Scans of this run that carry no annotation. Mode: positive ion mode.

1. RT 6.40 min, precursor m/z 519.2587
226.933 65
247.135 48
301.171 76
314.219 63
363.173 102
364.193 59
503.214 52
515.398 67
516.386 67
519.257 999

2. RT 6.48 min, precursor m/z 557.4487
240.091 97
301.209 999
302.216 190
304.098 75
319.210 83
375.166 77
468.540 97
497.264 75
498.263 77
519.261 430

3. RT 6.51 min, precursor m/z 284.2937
88.075 73
109.095 71
139.120 56
147.064 81
167.181 73
180.089 58
186.054 362
188.076 170
242.120 63
284.296 999

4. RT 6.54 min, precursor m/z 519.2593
244.148 46
306.125 37
307.112 91
308.102 37
363.176 120
364.173 62
476.397 45
485.189 77
516.353 38
519.262 999

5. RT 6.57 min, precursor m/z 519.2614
251.037 59
307.110 80
308.106 55
363.163 106
364.172 54
405.113 52
442.208 47
456.341 51
517.282 47
519.260 999

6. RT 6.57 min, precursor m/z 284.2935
88.075 186
92.049 244
109.101 107
186.055 394
192.183 95
226.095 296
253.122 101
267.290 95
282.155 205
284.294 999

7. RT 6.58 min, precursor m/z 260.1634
147.064 232
174.049 47
175.065 134
176.056 60
188.072 143
260.160 999

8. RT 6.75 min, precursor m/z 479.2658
175.060 48
201.059 40
303.176 32
353.152 30
436.358 38
439.305 32
453.446 47
477.386 44
477.489 32
479.268 999

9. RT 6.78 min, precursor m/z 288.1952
144.080 85
146.058 139
174.049 82
175.062 525
186.055 478
187.058 87
188.073 111
189.068 160
286.182 549
288.191 999

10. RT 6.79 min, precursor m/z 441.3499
126.002 104
147.072 73
328.132 76
399.268 73
400.317 63
401.279 60
402.293 98
403.267 123
438.426 82
441.350 999

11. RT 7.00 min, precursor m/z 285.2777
93.067 128
95.076 136
146.058 228
147.064 224
162.053 116
175.063 436
177.064 128
186.055 999
188.070 204
199.057 120

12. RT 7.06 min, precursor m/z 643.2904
158.968 26
260.163 38
261.173 34
283.264 32
327.936 29
376.180 26
577.464 26
603.750 26
639.876 26
643.294 999

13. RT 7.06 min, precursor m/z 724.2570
333.035 73
399.073 60
415.111 75
667.196 151
668.200 53
683.234 999
684.234 223
685.229 308
686.241 61
721.359 150

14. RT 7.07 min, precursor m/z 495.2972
158.968 57
164.105 73
285.269 45
427.341 33
451.286 78
452.293 59
453.345 38
454.356 52
493.415 50
495.299 999

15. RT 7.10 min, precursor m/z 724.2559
359.041 71
433.131 120
627.171 61
667.199 99
668.196 63
683.230 999
684.236 291
685.233 297
686.247 62
721.359 108

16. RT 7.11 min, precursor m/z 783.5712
211.088 28
286.179 29
301.146 45
393.298 999
394.298 194
395.305 55
413.266 643
414.273 100
415.275 24

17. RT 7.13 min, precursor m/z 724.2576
260.162 84
333.028 64
359.049 76
415.101 77
667.200 131
668.212 85
683.233 999
684.234 370
685.234 495
686.233 95

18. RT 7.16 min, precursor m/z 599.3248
177.200 9
211.087 11
259.141 10
260.164 248
261.167 108
422.815 10
425.217 9
543.466 8
562.321 11
599.323 999

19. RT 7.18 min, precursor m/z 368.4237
249.575 32
324.322 153
366.402 33
368.423 999

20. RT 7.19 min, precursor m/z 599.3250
226.951 5
236.106 5
260.161 29
262.187 5
497.278 6
599.324 999

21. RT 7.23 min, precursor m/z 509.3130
108.079 52
311.255 70
315.169 47
327.844 75
423.171 63
465.374 56
467.329 63
506.379 95
507.331 68
509.318 999

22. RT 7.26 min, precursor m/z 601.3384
217.095 55
292.148 61
308.193 61
327.015 52
389.320 59
411.168 67
570.243 71
598.525 73
599.328 402
601.345 999

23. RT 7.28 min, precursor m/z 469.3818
172.113 107
188.080 97
368.340 119
369.351 113
397.327 125
398.281 94
425.273 100
429.321 76
466.311 119
469.387 999

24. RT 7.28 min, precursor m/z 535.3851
166.128 89
223.132 84
294.944 77
298.358 77
329.081 104
493.379 77
513.361 68
532.500 68
532.853 120
535.386 999

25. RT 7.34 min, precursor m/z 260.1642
94.059 51
146.057 51
147.074 102
175.063 330
176.068 69
186.057 109
188.071 297
190.092 50
258.150 124
260.161 999

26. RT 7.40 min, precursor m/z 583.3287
315.180 17
373.181 19
378.395 20
441.221 30
445.311 19
497.281 104
498.280 54
539.349 19
581.452 24
583.330 999

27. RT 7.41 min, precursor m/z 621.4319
251.180 74
260.169 63
409.152 81
449.212 74
496.309 66
521.289 71
583.333 659
584.318 150
619.382 86
621.430 999

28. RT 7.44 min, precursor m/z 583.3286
226.947 102
441.218 119
497.279 599
498.273 284
499.294 108
539.325 386
540.316 230
542.354 91
580.670 91
583.331 999

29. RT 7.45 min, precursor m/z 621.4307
170.095 58
195.085 78
281.171 60
363.177 60
410.160 60
443.216 80
450.344 93
583.335 160
619.406 80
621.429 999

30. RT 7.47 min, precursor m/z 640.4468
158.967 604
175.112 720
211.135 674
213.159 790
283.272 720
438.227 767
575.278 790
583.318 581
599.311 999
601.328 883

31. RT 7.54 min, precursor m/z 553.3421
368.250 49
441.219 113
442.208 60
497.283 999
498.286 254
499.295 82
510.463 48
515.296 53
550.627 115
551.629 57

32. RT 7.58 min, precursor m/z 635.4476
101.053 59
133.097 86
226.952 129
283.260 79
295.173 72
305.168 54
383.161 79
509.302 63
633.480 66
635.457 999

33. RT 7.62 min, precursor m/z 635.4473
122.104 83
167.098 103
226.955 94
240.941 78
309.278 72
316.120 75
362.946 75
537.377 86
597.548 72
635.443 999

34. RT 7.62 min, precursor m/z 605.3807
143.011 39
179.064 48
226.971 44
345.408 64
537.389 999
538.401 300
538.826 48
539.398 161
577.984 49
603.427 36

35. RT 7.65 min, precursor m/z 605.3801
441.257 86
469.299 44
537.391 999
538.390 224
539.372 106
552.358 62
566.515 71
591.375 100
603.309 73
603.450 44

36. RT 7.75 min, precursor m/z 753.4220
88.105 48
429.464 40
587.683 44
647.416 33
685.441 999
685.817 43
686.440 260
687.440 145
688.883 51
703.441 67

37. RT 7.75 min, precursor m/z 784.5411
122.096 999
123.097 114
124.096 57
125.100 72
272.171 34
551.331 41

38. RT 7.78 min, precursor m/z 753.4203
88.111 43
90.976 32
94.079 23
607.378 31
627.333 43
685.441 999
685.859 23
685.978 27
686.446 306
687.448 119

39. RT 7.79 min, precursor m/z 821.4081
156.073 52
156.137 63
158.099 163
161.108 168
162.135 87
163.103 97
685.440 999
686.450 317
704.767 50

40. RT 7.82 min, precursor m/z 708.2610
299.029 92
317.027 92
433.117 109
439.189 92
495.260 120
651.204 154
652.207 105
667.241 999
668.247 263
669.234 466

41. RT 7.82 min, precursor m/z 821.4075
158.091 150
159.097 56
161.108 328
162.123 110
217.113 63
488.482 68
685.438 999
686.442 461
687.438 108
703.453 51

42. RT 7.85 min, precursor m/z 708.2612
299.023 140
399.085 97
439.202 94
495.258 274
551.330 128
607.386 226
651.206 183
667.237 999
668.241 220
669.240 445

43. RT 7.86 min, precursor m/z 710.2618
495.262 242
551.321 245
607.391 143
652.226 139
653.222 176
663.455 164
667.241 999
668.236 367
669.237 529
670.245 157

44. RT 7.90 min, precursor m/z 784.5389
122.099 999
123.099 180
124.092 102
158.961 93
203.108 96
226.952 105
243.940 96
286.187 93
609.563 93
703.499 102

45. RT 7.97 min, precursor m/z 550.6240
129.982 64
158.799 42
298.337 85
299.348 37
481.263 68
506.333 44
509.364 53
547.458 44
548.303 79
550.626 999

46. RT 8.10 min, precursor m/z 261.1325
146.062 488
175.065 999
176.071 183
189.087 175

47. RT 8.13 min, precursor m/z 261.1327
118.067 105
144.854 123
146.053 155
147.064 433
158.054 132
175.063 999
176.065 192
186.040 109
188.074 169
189.077 109

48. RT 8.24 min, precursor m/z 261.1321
132.083 86
133.052 110
147.071 93
175.059 999
176.053 103
176.115 86
177.064 130
188.067 100
189.071 144
190.086 89

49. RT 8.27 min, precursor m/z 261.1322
147.064 345
148.063 186
160.111 213
163.036 234
175.062 999
176.063 207
177.073 229
200.102 133
214.154 170
259.214 128

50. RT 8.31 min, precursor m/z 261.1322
119.073 277
130.062 174
146.060 342
147.064 503
158.069 181
175.063 999
176.069 226
188.068 729
200.101 226
261.135 625

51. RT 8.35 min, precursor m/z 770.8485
90.975 127
158.968 111
203.088 106
226.949 999
227.961 131
259.172 143
288.886 119
313.191 111
327.300 143
362.925 410

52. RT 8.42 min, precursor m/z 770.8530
90.974 56
158.962 106
226.949 999
266.779 44
289.199 44
294.919 52
362.919 307
430.906 190
529.336 64
617.244 46

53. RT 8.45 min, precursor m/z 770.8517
158.965 191
226.947 999
227.963 37
294.933 112
362.922 128
430.906 200
431.893 47
515.496 42
566.886 42
648.967 40

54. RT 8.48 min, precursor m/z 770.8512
102.952 83
158.961 199
226.947 999
250.826 67
294.944 141
332.209 62
362.923 409
363.935 55
430.911 199
436.064 74

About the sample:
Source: Pseudomonas aeruginosa
Acquired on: microTOF LC
Preparation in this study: Ethyl acetate/methanol extraction of cultures grown in library plates; LC-MS/MS on microTOF LC; internal standard area and growth recorded.
Sample: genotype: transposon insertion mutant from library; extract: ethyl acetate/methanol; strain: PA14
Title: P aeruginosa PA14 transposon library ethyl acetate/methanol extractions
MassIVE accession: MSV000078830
